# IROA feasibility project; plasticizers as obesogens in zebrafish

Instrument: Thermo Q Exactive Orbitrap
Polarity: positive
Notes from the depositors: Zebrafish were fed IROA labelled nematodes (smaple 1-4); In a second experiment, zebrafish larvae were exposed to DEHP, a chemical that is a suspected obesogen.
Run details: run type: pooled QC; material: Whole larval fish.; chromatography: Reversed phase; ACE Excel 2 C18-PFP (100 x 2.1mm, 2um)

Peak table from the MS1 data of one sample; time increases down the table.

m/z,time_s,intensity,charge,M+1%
71.085,948,1.6e5,1,6
113.071,948,7.3e4,-,-
243.180,948,4.2e4,-,-
85.076,948,4.0e4,-,-
331.285,948,8.0e4,-,-
356.351,948,5.5e4,-,-
81.521,949,5.1e4,-,-
71.085,949,1.5e5,-,-
405.262,949,1.0e5,1,33
422.290,949,1.2e5,1,29
646.538,949,5.7e4,1,49
94.065,949,5.7e4,-,-
313.272,949,5.5e4,-,-
279.159,949,5.4e4,-,-
434.466,949,4.7e4,-,-
127.111,949,2.3e5,1,10
427.243,949,1.3e5,-,-
85.101,949,5.1e4,-,-
83.080,949,4.6e4,-,-
71.060,950,5.8e4,-,-
109.101,950,4.1e4,-,-
109.522,950,1.2e5,-,-
84.058,950,6.7e4,-,-
111.522,950,4.5e4,-,-
242.186,950,2.6e5,-,-
113.071,950,6.5e4,-,-
83.041,950,4.5e4,-,-
90.526,951,1.2e5,-,-
90.507,951,3.8e4,-,-
85.076,951,1.0e5,-,-
924.269,951,4.8e4,-,-
81.520,951,4.4e4,-,-
628.195,951,3.7e4,-,-
758.566,952,4.1e4,-,-
84.057,953,6.0e4,-,-
393.198,953,5.9e4,-,-
459.244,953,3.9e4,-,-
90.507,953,3.5e4,-,-
85.076,953,1.5e5,-,-
88.076,953,1.2e5,-,-
84.058,953,5.2e4,-,-
74.060,954,1.7e5,-,-
99.055,954,1.1e5,-,-
90.976,954,1.4e5,-,-
71.085,955,5.0e4,-,-
81.520,956,3.9e4,-,-
242.178,956,5.3e4,-,-
84.058,957,4.7e4,-,-
88.076,957,1.1e5,-,-
85.076,958,1.1e5,-,-
83.081,958,3.6e4,-,-
113.071,958,3.5e4,-,-
452.239,959,2.2e5,1,33
85.076,959,1.4e5,-,-
99.055,959,8.6e4,-,-
81.520,960,3.4e4,-,-
242.381,960,3.9e4,-,-
90.976,961,1.3e5,-,-
411.212,961,4.3e4,-,-
85.076,962,1.0e5,-,-
259.189,962,4.5e4,-,-
337.235,962,3.3e5,1,19
332.279,962,2.3e5,1,24
81.520,963,4.0e4,-,-
393.202,963,4.6e4,-,-
239.236,964,3.5e4,-,-
256.263,965,2.1e5,1,18
313.273,965,1.8e5,1,20
255.231,966,8.7e4,1,17
389.267,966,7.5e4,1,31
429.261,966,4.0e4,1,32
99.531,967,1.2e5,-,-
434.458,968,3.9e4,-,-
81.521,968,3.6e4,-,-
422.291,968,6.8e4,1,26
127.111,969,2.7e5,1,10
427.243,969,5.1e4,1,34
85.076,970,1.1e5,-,-
282.279,970,1.3e5,1,25
85.076,972,9.2e4,-,-
99.055,972,8.7e4,-,-
433.992,972,4.2e4,-,-
434.468,973,3.8e4,1,32
88.076,974,1.1e5,-,-
113.071,975,4.3e4,-,-
85.076,975,8.2e4,-,-
88.076,976,1.1e5,1,3
702.216,976,3.7e4,-,-
87.056,977,4.7e4,-,-
85.076,979,8.5e4,-,-
462.360,980,2.2e5,-,-
123.079,980,4.6e4,-,-
90.976,981,1.4e5,-,-
445.334,982,1.9e5,1,31
90.526,982,8.2e4,-,-
467.317,982,3.2e5,1,29
88.076,982,1.0e5,-,-
434.467,982,3.6e4,1,31
85.076,984,2.1e5,-,-
463.361,984,6.1e4,1,31
